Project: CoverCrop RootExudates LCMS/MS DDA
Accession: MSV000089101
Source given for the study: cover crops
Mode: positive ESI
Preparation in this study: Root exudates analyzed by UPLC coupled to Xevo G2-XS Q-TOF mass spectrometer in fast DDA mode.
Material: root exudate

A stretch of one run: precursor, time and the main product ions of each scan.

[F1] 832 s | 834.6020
m/z | 相対強度
:-: | :-:
117.089 | 3432
175.131 | 2985
176.136 | 3135
179.115 | 4926
215.139 | 3432
215.152 | 10000
297.278 | 3284
311.338 | 4628
346.325 | 5375
355.072 | 3882
357.074 | 5672
382.762 | 2985
384.789 | 3882
431.080 | 3733
469.835 | 3432
558.371 | 7311
593.299 | 2985
611.478 | 3135
667.335 | 4179
697.587 | 4328
771.528 | 3284
817.695 | 3135

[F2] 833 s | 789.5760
m/z | 相対強度
:-: | :-:
193.133 | 3332
236.141 | 3332
267.187 | 10000
271.173 | 3861
293.329 | 4210
318.292 | 4035
349.260 | 3158
393.384 | 3158
417.028 | 3332
472.344 | 4736
493.397 | 4035
517.260 | 5264
556.832 | 3510
575.502 | 4561
583.841 | 4210
591.366 | 3510
595.454 | 3861
667.920 | 4387
705.527 | 3510
729.541 | 3158
785.671 | 6316

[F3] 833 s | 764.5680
m/z | 相対強度
:-: | :-:
209.149 | 196
251.128 | 187
252.191 | 215
281.045 | 206
281.246 | 187
334.242 | 196
479.300 | 168
482.354 | 206
492.335 | 168
540.011 | 224
576.510 | 234
579.662 | 252
601.447 | 187
619.444 | 243
621.570 | 187
644.569 | 234
683.938 | 178
687.578 | 271
702.642 | 187
728.608 | 243
749.804 | 187
764.571 | 10000

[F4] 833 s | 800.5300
m/z | 相対強度
:-: | :-:
100.116 | 370
124.093 | 769
225.124 | 370
262.205 | 442
327.258 | 271
429.076 | 342
465.405 | 399
481.281 | 456
482.317 | 313
497.385 | 399
511.390 | 256
537.476 | 755
585.535 | 328
593.544 | 271
601.416 | 427
625.602 | 299
719.587 | 456
764.631 | 342
765.588 | 386
772.568 | 1439
777.039 | 499
800.537 | 10000

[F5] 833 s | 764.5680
m/z | 相対強度
:-: | :-:
79.053 | 269
91.057 | 202
119.957 | 225
221.155 | 247
225.206 | 404
248.199 | 269
266.214 | 269
390.304 | 236
401.982 | 303
405.362 | 213
466.346 | 213
477.324 | 236
506.170 | 236
509.359 | 606
509.386 | 393
518.835 | 370
537.368 | 213
567.318 | 213
615.480 | 225
679.445 | 213
684.678 | 247
764.569 | 10000

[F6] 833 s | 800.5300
m/z | 相対強度
:-: | :-:
115.081 | 3684
123.082 | 3684
175.126 | 4910
281.055 | 3331
307.128 | 3331
377.298 | 3331
429.098 | 3509
465.137 | 8769
484.370 | 4210
485.560 | 4385
504.117 | 3509
509.348 | 3684
527.272 | 3331
587.551 | 4560
613.476 | 10000
640.718 | 3684
672.502 | 6663
676.282 | 3509
720.596 | 3684
758.948 | 3509
762.577 | 3859
764.581 | 4210

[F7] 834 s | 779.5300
m/z | 相対強度
:-: | :-:
100.112 | 3292
101.078 | 1486
102.076 | 920
169.087 | 743
222.230 | 708
283.223 | 1061
302.121 | 1380
335.203 | 885
358.279 | 885
369.353 | 956
417.883 | 885
509.384 | 708
509.470 | 708
514.300 | 708
523.362 | 779
524.313 | 743
565.466 | 885
598.572 | 885
680.458 | 1451
727.639 | 743
734.539 | 779
779.531 | 10000

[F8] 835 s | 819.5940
m/z | 相対強度
:-: | :-:
83.088 | 82
131.092 | 117
271.839 | 117
332.224 | 121
349.267 | 78
505.350 | 121
519.661 | 78
558.338 | 190
606.510 | 82
608.921 | 82
655.543 | 152
711.059 | 160
755.666 | 186
784.749 | 134
787.605 | 95
812.533 | 78
817.580 | 78
819.597 | 10000

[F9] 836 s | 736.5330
m/z | 相対強度
:-: | :-:
138.036 | 5416
171.107 | 3958
277.287 | 4166
301.199 | 6040
308.259 | 3958
397.282 | 4166
409.384 | 4374
484.370 | 4166
521.366 | 4166
525.361 | 3958
544.694 | 5208
567.508 | 4374
572.683 | 4584
583.714 | 5000
597.569 | 4584
646.502 | 4166
649.407 | 3958
678.446 | 4374
692.553 | 5000
697.361 | 8332
700.627 | 4374
701.591 | 10000

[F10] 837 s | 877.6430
m/z | 相対強度
:-: | :-:
116.119 | 585
186.126 | 1263
252.191 | 1510
444.276 | 555
447.308 | 1109
460.078 | 616
477.361 | 555
591.549 | 832
607.446 | 616
631.468 | 677
641.540 | 801
702.654 | 1232
710.932 | 677
722.492 | 1448
759.016 | 1016
779.577 | 555
797.724 | 770
832.656 | 801
846.584 | 555
859.706 | 647
859.743 | 677
877.646 | 10000

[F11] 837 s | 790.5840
m/z | 相対強度
:-: | :-:
117.088 | 4499
259.042 | 4499
263.182 | 4499
488.371 | 10000
492.350 | 6249
497.404 | 6249
517.276 | 6249
557.533 | 5250
559.402 | 4750
569.735 | 5000
571.391 | 4499
590.514 | 6500
591.342 | 5999
591.380 | 5999
637.534 | 4499
668.342 | 4499
708.976 | 4499
743.644 | 4750
763.432 | 5999
763.471 | 6249
772.690 | 5498

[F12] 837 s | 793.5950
m/z | 相対強度
:-: | :-:
79.061 | 8033
98.097 | 3607
101.060 | 3443
175.133 | 3279
355.300 | 5410
361.221 | 4098
391.290 | 7705
495.403 | 4918
596.504 | 3115
633.582 | 3607
635.449 | 3934
673.490 | 3607
719.590 | 10000
763.505 | 2951
776.552 | 2951
776.635 | 4918

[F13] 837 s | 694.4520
m/z | 相対強度
:-: | :-:
123.118 | 555
227.215 | 509
276.236 | 463
352.366 | 463
360.327 | 463
387.184 | 648
443.250 | 671
538.281 | 486
565.398 | 671
589.054 | 555
592.406 | 509
593.311 | 509
593.334 | 1273
593.367 | 1642
594.345 | 2312
614.524 | 486
649.389 | 6162
649.417 | 10000
650.403 | 2649
650.423 | 1053
651.434 | 555
651.452 | 486

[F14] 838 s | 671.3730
m/z | 相対強度
:-: | :-:
111.080 | 6113
123.119 | 5557
259.813 | 5000
336.322 | 5278
393.343 | 5000
399.240 | 5557
415.043 | 5000
447.277 | 5835
471.398 | 5000
515.114 | 7780
583.515 | 10000
630.483 | 5000
633.475 | 7223
636.516 | 6945
655.775 | 7502

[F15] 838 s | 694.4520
m/z | 相対強度
:-: | :-:
251.054 | 350
277.264 | 566
355.273 | 416
363.216 | 350
377.256 | 966
395.322 | 350
443.231 | 649
514.473 | 416
537.273 | 1382
539.275 | 383
578.324 | 433
593.328 | 732
593.351 | 1088
594.344 | 834
600.534 | 333
636.380 | 899
649.323 | 366
649.400 | 10000
649.440 | 549
650.400 | 2499
650.420 | 1158
661.325 | 599

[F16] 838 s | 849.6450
m/z | 相対強度
:-: | :-:
117.088 | 484
215.149 | 1533
261.184 | 565
274.303 | 484
461.430 | 484
541.328 | 942
551.509 | 699
590.491 | 484
609.508 | 484
617.403 | 484
696.344 | 565
702.584 | 484
719.525 | 484
719.986 | 484
722.271 | 753
749.489 | 780
760.591 | 646
764.573 | 834
787.495 | 484
817.069 | 780
832.648 | 646
849.637 | 10000

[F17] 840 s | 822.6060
m/z | 相対強度
:-: | :-:
127.155 | 1472
166.155 | 1421
181.160 | 1015
186.124 | 2183
208.175 | 1066
225.075 | 2284
252.197 | 2639
262.279 | 4263
294.252 | 3096
295.193 | 2284
399.319 | 1522
456.722 | 1268
519.369 | 2487
562.382 | 964
600.491 | 1827
634.369 | 1066
661.497 | 1726
699.919 | 1218
750.551 | 1421
787.573 | 3401
801.004 | 1726
822.614 | 10000

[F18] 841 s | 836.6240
m/z | 相対強度
:-: | :-:
117.089 | 515
162.123 | 732
182.118 | 569
232.170 | 542
429.066 | 569
429.095 | 569
430.093 | 813
450.827 | 569
461.441 | 623
522.350 | 515
531.493 | 651
559.485 | 1490
560.231 | 732
580.413 | 623
593.523 | 786
617.557 | 975
751.484 | 569
773.665 | 867
792.598 | 542
801.602 | 1544
818.267 | 542
836.634 | 10000

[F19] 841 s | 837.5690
m/z | 相対強度
:-: | :-:
111.113 | 4081
238.175 | 4081
255.167 | 10000
358.074 | 7347
429.085 | 4285
431.094 | 6123
481.330 | 4487
493.318 | 8974
503.112 | 6123
531.488 | 6733
536.344 | 4081
541.723 | 6123
565.467 | 4895
589.487 | 4487
592.373 | 3877
663.548 | 4895
725.841 | 4285
739.565 | 4285
748.530 | 4487
756.694 | 6325
758.604 | 4285
781.453 | 4081

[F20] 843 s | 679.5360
m/z | 相対強度
:-: | :-:
138.138 | 6135
173.114 | 4547
252.206 | 5453
254.199 | 10000
275.245 | 4547
281.288 | 4773
296.295 | 5229
313.272 | 4318
316.156 | 5453
365.270 | 6135
405.312 | 5000
608.515 | 6589
634.452 | 4318
635.435 | 4091
639.454 | 6589

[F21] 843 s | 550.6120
m/z | 相対強度
:-: | :-:
64.983 | 3247
81.070 | 1367
95.086 | 1026
175.039 | 1083
197.151 | 1367
259.154 | 1026
275.158 | 1367
294.092 | 1083
326.959 | 2677
380.384 | 1139
429.278 | 1481
437.793 | 1196
440.192 | 1083
451.440 | 1937
469.964 | 1595
489.480 | 1652
503.097 | 1083
550.611 | 10000

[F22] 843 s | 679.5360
m/z | 相対強度
:-: | :-:
82.079 | 6547
197.250 | 5091
269.137 | 3453
277.220 | 3636
339.247 | 5274
361.212 | 7089
383.338 | 5091
396.286 | 5091
410.320 | 4181
423.405 | 3273
523.256 | 3273
533.513 | 10000
559.344 | 7089
579.303 | 3636
580.559 | 3636
599.544 | 3273
599.576 | 3819
605.364 | 4364
626.585 | 4364

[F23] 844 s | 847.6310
m/z | 相対強度
:-: | :-:
101.098 | 254
113.140 | 387
141.124 | 234
148.951 | 295
171.133 | 326
286.035 | 224
432.342 | 254
443.204 | 214
448.284 | 315
505.316 | 224
519.411 | 203
557.493 | 234
577.245 | 468
663.736 | 376
679.352 | 224
747.523 | 478
780.240 | 254
785.550 | 224
807.009 | 488
830.831 | 305
831.652 | 234
847.620 | 10000

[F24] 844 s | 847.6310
m/z | 相対強度
:-: | :-:
117.088 | 170
226.185 | 184
239.183 | 148
381.312 | 170
423.161 | 127
549.366 | 170
609.802 | 219
610.374 | 233
707.104 | 141
785.610 | 127
802.689 | 205
809.539 | 127
813.666 | 268
830.685 | 254
847.634 | 10000

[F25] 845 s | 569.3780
m/z | 相対強度
:-: | :-:
59.053 | 10000
81.031 | 4081
95.086 | 4897
133.085 | 7345
157.103 | 4897
177.115 | 6528
204.191 | 3878
217.063 | 3672
301.140 | 4081
320.336 | 8161
409.262 | 3672
431.276 | 4283
446.280 | 3672
495.821 | 4283
515.526 | 3672
553.448 | 4081

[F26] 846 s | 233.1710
m/z | 相対強度
:-: | :-:
55.054 | 597
69.046 | 7104
83.056 | 1733
83.074 | 568
83.082 | 994
151.123 | 10000
152.126 | 568
175.131 | 568
186.126 | 540
191.080 | 540

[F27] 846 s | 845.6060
m/z | 相対強度
:-: | :-:
104.107 | 210
124.092 | 336
135.119 | 177
186.128 | 370
335.224 | 185
339.293 | 370
348.206 | 168
530.340 | 185
635.545 | 521
646.274 | 252
650.162 | 177
657.509 | 303
667.992 | 731
745.430 | 177
761.659 | 202
772.591 | 193
799.628 | 202
816.137 | 193
827.628 | 202
829.719 | 219
839.958 | 210
845.612 | 10000

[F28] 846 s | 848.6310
m/z | 相対強度
:-: | :-:
140.107 | 787
201.158 | 354
210.149 | 374
351.241 | 393
417.246 | 374
445.117 | 551
452.099 | 472
511.327 | 432
565.371 | 452
572.574 | 511
578.456 | 570
583.435 | 374
606.540 | 432
634.476 | 688
695.454 | 1239
725.488 | 767
768.540 | 413
786.673 | 354
795.539 | 354
805.234 | 492
807.629 | 413
848.636 | 10000

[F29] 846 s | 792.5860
m/z | 相対強度
:-: | :-:
181.116 | 1066
442.459 | 1482
509.391 | 1838
523.285 | 1423
543.468 | 3378
547.331 | 1185
550.426 | 2252
568.220 | 1185
708.494 | 1838
708.552 | 1185
709.499 | 1066
710.961 | 1066
729.665 | 1541
741.731 | 1482
764.469 | 1718
792.594 | 10000

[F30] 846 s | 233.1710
m/z | 相対強度
:-: | :-:
53.039 | 687
69.045 | 10000
147.089 | 515
151.122 | 9834
151.132 | 3384
152.131 | 515
160.044 | 887
205.151 | 572

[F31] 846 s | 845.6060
m/z | 相対強度
:-: | :-:
74.098 | 293
123.041 | 199
157.124 | 209
249.136 | 199
550.472 | 209
567.451 | 324
595.489 | 282
615.448 | 220
627.457 | 209
639.711 | 220
643.076 | 209
671.350 | 209
678.118 | 209
736.311 | 261
756.593 | 251
763.497 | 251
774.534 | 220
783.548 | 251
786.564 | 220
818.512 | 659
829.461 | 251
845.614 | 10000

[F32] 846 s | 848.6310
m/z | 相対強度
:-: | :-:
223.136 | 180
262.994 | 171
287.283 | 216
339.296 | 279
489.381 | 261
491.204 | 171
498.262 | 180
553.293 | 189
564.376 | 180
575.469 | 180
588.705 | 171
603.864 | 261
639.504 | 225
643.539 | 243
750.530 | 333
763.008 | 468
765.561 | 549
766.940 | 396
802.574 | 234
813.545 | 171
820.488 | 252
848.634 | 10000

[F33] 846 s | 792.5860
m/z | 相対強度
:-: | :-:
165.139 | 2255
179.112 | 1224
179.146 | 1288
262.011 | 1546
304.111 | 1868
328.123 | 1288
497.311 | 1932
507.101 | 1353
539.026 | 1288
550.468 | 1417
590.483 | 1288
591.497 | 2577
623.385 | 2255
646.540 | 1868
658.355 | 1288
659.450 | 1546
709.524 | 2255
710.935 | 1417
711.646 | 1288
714.657 | 1546
778.493 | 1417
792.578 | 10000

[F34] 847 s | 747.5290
m/z | 相対強度
:-: | :-:
177.115 | 5716
197.076 | 4287
224.139 | 4761
268.130 | 5954
281.045 | 5716
346.281 | 5954
401.983 | 4526
417.047 | 4287
527.473 | 7379
571.380 | 4526
617.512 | 10000
627.508 | 5239
627.909 | 6908
638.364 | 5716
642.533 | 6190
648.530 | 4287
676.948 | 5000
685.624 | 4761
701.465 | 5239
742.473 | 10000

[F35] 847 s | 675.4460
m/z | 相対強度
:-: | :-:
95.089 | 899
171.145 | 618
173.133 | 543
293.220 | 356
297.153 | 656
319.124 | 412
321.131 | 1945
321.144 | 10000
321.161 | 2798
322.115 | 450
347.371 | 599
348.321 | 356
385.036 | 581
397.255 | 712
419.206 | 3845
419.221 | 5483
419.238 | 2522
420.229 | 1704
473.450 | 1124
631.476 | 431
645.976 | 412
658.616 | 412

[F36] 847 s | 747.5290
m/z | 相対強度
:-: | :-:
225.059 | 3143
233.176 | 5000
369.376 | 2713
371.226 | 6566
415.287 | 3569
449.297 | 3426
471.415 | 2713
491.299 | 2856
494.891 | 3999
538.968 | 10000
549.466 | 2856
565.366 | 3426
575.337 | 2856
613.524 | 3283
615.512 | 3000
647.469 | 3569
667.605 | 3000
674.507 | 3426
679.464 | 3426
685.647 | 4285
719.411 | 3000
733.404 | 2856

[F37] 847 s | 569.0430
m/z | 相対強度
:-: | :-:
131.087 | 6600
133.089 | 10000
147.068 | 7802
177.110 | 5201
221.155 | 4200
314.078 | 3599
326.261 | 3599
327.201 | 3599
371.223 | 3956
371.233 | 4200
380.241 | 4200
392.766 | 3800
447.286 | 4600
506.328 | 3999
554.363 | 3999

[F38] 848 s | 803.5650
m/z | 相対強度
:-: | :-:
69.067 | 748
161.128 | 1602
207.125 | 712
285.259 | 890
292.224 | 748
377.257 | 712
487.335 | 748
597.046 | 854
645.304 | 712
705.599 | 641
729.578 | 748
745.630 | 641
746.457 | 1175
747.532 | 748
759.677 | 641
771.415 | 712
775.561 | 641
776.598 | 641
778.851 | 890
785.673 | 783
786.536 | 641
803.557 | 10000

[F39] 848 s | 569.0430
m/z | 相対強度
:-: | :-:
74.096 | 2524
117.097 | 2056
143.088 | 1963
186.120 | 2898
216.141 | 1963
245.029 | 5605
247.184 | 1869
263.165 | 2242
312.315 | 4111
408.250 | 1682
438.284 | 2898
438.815 | 1963
487.343 | 10000
514.581 | 3083
525.366 | 1776
533.402 | 1776
541.346 | 3645
552.533 | 1776
563.396 | 3645

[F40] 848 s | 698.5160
m/z | 相対強度
:-: | :-:
72.087 | 479
97.103 | 502
105.000 | 456
152.150 | 456
168.037 | 684
197.058 | 958
233.184 | 479
241.086 | 2030
257.280 | 456
297.152 | 1460
298.145 | 456
298.161 | 1141
341.174 | 1003
397.207 | 433
397.240 | 10000
398.242 | 3560
398.257 | 935
417.399 | 456
541.393 | 502
595.565 | 502
651.430 | 616
698.523 | 1255

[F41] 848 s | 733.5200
m/z | 相対強度
:-: | :-:
100.118 | 6302
293.211 | 6737
345.177 | 4565
390.915 | 4783
483.370 | 3913
553.443 | 5432
601.464 | 6087
603.548 | 4783
605.529 | 7171
613.594 | 4348
615.497 | 8261
618.164 | 10000

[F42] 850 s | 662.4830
m/z | 相対強度
:-: | :-:
136.063 | 10000
137.131 | 850
200.198 | 729
249.258 | 729
289.139 | 850
310.334 | 1053
407.250 | 729
495.246 | 729
495.266 | 1012
495.438 | 1133
517.438 | 1863
548.050 | 769
551.323 | 729
551.339 | 1729
621.485 | 3562
649.934 | 769
662.482 | 4751

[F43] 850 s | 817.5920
m/z | 相対強度
:-: | :-:
129.096 | 428
133.092 | 591
175.144 | 473
215.143 | 606
225.078 | 709
356.081 | 340
410.146 | 355
412.267 | 473
449.983 | 754
469.365 | 281
472.317 | 340
476.298 | 384
539.385 | 296
558.469 | 355
576.870 | 414
636.590 | 296
655.511 | 325
680.402 | 310
754.600 | 296
788.098 | 296
791.506 | 296
817.585 | 10000

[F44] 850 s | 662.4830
m/z | 相対強度
:-: | :-:
119.034 | 445
135.935 | 495
136.061 | 10000
156.183 | 445
283.312 | 841
344.210 | 544
351.215 | 445
368.432 | 618
424.267 | 767
448.233 | 445
495.286 | 1163
507.372 | 816
551.303 | 544
551.342 | 693
564.339 | 544
599.517 | 470
607.377 | 1138
607.404 | 1929
616.474 | 643
616.590 | 643
659.374 | 594
659.784 | 445

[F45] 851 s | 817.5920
m/z | 相対強度
:-: | :-:
177.036 | 323
221.076 | 430
262.203 | 430
267.010 | 627
281.061 | 323
357.043 | 341
357.065 | 323
383.278 | 323
424.238 | 341
434.112 | 323
441.324 | 359
455.265 | 448
484.254 | 538
485.962 | 484
579.387 | 359
615.492 | 341
616.504 | 430
640.522 | 448
655.596 | 341
699.429 | 359
790.246 | 359
817.580 | 10000

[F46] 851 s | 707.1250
m/z | 相対強度
:-: | :-:
234.935 | 509
315.129 | 460
326.244 | 703
404.399 | 509
605.373 | 484
615.403 | 484
661.425 | 436
663.410 | 605
663.444 | 436
669.542 | 581
679.425 | 1890
707.115 | 10000

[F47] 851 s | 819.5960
m/z | 相対強度
:-: | :-:
182.120 | 218
207.145 | 322
267.168 | 218
269.003 | 218
356.075 | 253
378.715 | 276
438.793 | 241
456.033 | 276
496.327 | 276
503.332 | 299
535.325 | 436
575.863 | 310
585.458 | 322
592.365 | 505
604.474 | 276
615.492 | 241
659.525 | 264
668.900 | 299
703.569 | 276
735.544 | 322
801.651 | 299
819.594 | 10000

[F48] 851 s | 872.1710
m/z | 相対強度
:-: | :-:
227.129 | 8462
355.289 | 4615
379.250 | 9485
390.247 | 4615
417.382 | 6151
509.393 | 6408
636.565 | 6151
639.486 | 7947
747.629 | 5639
855.123 | 10000

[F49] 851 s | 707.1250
m/z | 相対強度
:-: | :-:
175.130 | 530
313.274 | 530
341.375 | 589
351.126 | 1061
379.244 | 737
449.212 | 530
475.296 | 1031
551.350 | 589
552.341 | 1355
576.378 | 530
581.345 | 707
605.372 | 560
607.389 | 530
608.391 | 560
644.612 | 589
651.919 | 825
663.458 | 3743
665.464 | 707
690.365 | 619
707.123 | 10000

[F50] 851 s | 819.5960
m/z | 相対強度
:-: | :-:
150.151 | 394
264.165 | 208
281.047 | 208
357.065 | 208
357.078 | 266
359.055 | 278
407.242 | 208
431.074 | 208
447.303 | 301
482.328 | 637
529.349 | 208
533.387 | 255
554.457 | 382
561.329 | 208
653.442 | 324
716.514 | 231
730.544 | 208
737.975 | 220
789.624 | 289
798.946 | 312
800.510 | 208
819.602 | 10000

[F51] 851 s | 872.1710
m/z | 相対強度
:-: | :-:
144.942 | 4286
221.082 | 3174
306.173 | 2857
384.307 | 2857
417.265 | 3332
531.320 | 3649
579.437 | 2857
598.400 | 4603
603.389 | 3174
634.499 | 3015
660.123 | 3649
732.336 | 10000
743.653 | 2857
826.689 | 3174

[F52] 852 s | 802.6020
m/z | 相対強度
:-: | :-:
108.080 | 7247
116.068 | 5746
167.105 | 5249
289.287 | 5999
297.089 | 4498
297.101 | 6248
398.282 | 4498
484.372 | 10000
515.365 | 5000
569.417 | 6248
583.882 | 5999
683.535 | 5249
738.518 | 7247
775.554 | 6998
788.982 | 4498

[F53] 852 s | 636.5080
m/z | 相対強度
:-: | :-:
121.104 | 1632
138.140 | 1296
311.304 | 1632
313.279 | 864
335.237 | 1008
335.260 | 1008
359.172 | 1056
360.223 | 1440
407.277 | 1392
423.265 | 912
501.462 | 2111
527.517 | 1152
560.437 | 864
601.573 | 2111
608.395 | 1488
624.917 | 864
636.507 | 10000

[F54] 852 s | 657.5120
m/z | 相対強度
:-: | :-:
133.090 | 8050
135.086 | 8781
231.162 | 5122
231.227 | 7563
279.230 | 4878
374.248 | 6584
385.338 | 5366
386.221 | 4878
437.206 | 5366
459.293 | 5853
534.931 | 5122
595.451 | 4634
617.719 | 5853
626.516 | 10000
655.386 | 4634

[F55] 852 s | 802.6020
m/z | 相対強度
:-: | :-:
187.141 | 438
259.195 | 438
301.712 | 1222
321.200 | 576
356.311 | 1199
359.071 | 415
445.285 | 853
453.300 | 461
528.375 | 553
531.343 | 646
592.107 | 415
633.503 | 530
704.215 | 692
710.451 | 784
729.621 | 484
730.552 | 438
733.388 | 484
739.673 | 507
775.468 | 484
775.588 | 807
799.494 | 553
802.600 | 10000

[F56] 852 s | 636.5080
m/z | 相対強度
:-: | :-:
117.089 | 6787
244.095 | 8933
339.281 | 7147
363.379 | 7147
443.201 | 10000
444.851 | 9289
450.396 | 7147
593.414 | 9649
618.532 | 6787

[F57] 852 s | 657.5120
m/z | 相対強度
:-: | :-:
133.085 | 1090
173.149 | 948
228.158 | 1422
285.190 | 1327
351.318 | 1848
449.277 | 2797
490.911 | 1137
541.516 | 853
551.134 | 1611
554.085 | 1185
623.306 | 1327
645.139 | 995
657.513 | 10000

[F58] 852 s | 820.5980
m/z | 相対強度
:-: | :-:
100.114 | 468
311.327 | 356
337.227 | 450
354.157 | 374
369.363 | 337
371.242 | 374
375.252 | 468
428.418 | 468
431.081 | 580
466.347 | 356
467.300 | 450
471.534 | 468
496.383 | 393
662.495 | 337
675.590 | 356
752.334 | 337
768.538 | 506
797.519 | 543
804.267 | 374
820.607 | 10000

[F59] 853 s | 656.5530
m/z | 相対強度
:-: | :-:
137.091 | 3103
173.153 | 4138
277.213 | 4312
309.205 | 3965
312.306 | 3794
387.153 | 3965
443.181 | 3276
457.166 | 3103
458.784 | 5347
551.868 | 3103
561.490 | 3447
639.489 | 10000
653.345 | 3276

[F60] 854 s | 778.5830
m/z | 相対強度
:-: | :-:
127.147 | 197
196.138 | 173
267.083 | 164
295.208 | 148
297.283 | 222
303.229 | 296
356.068 | 164
389.307 | 246
496.292 | 214
588.463 | 246
608.505 | 271
649.468 | 181
656.086 | 148
687.602 | 197
778.594 | 10000
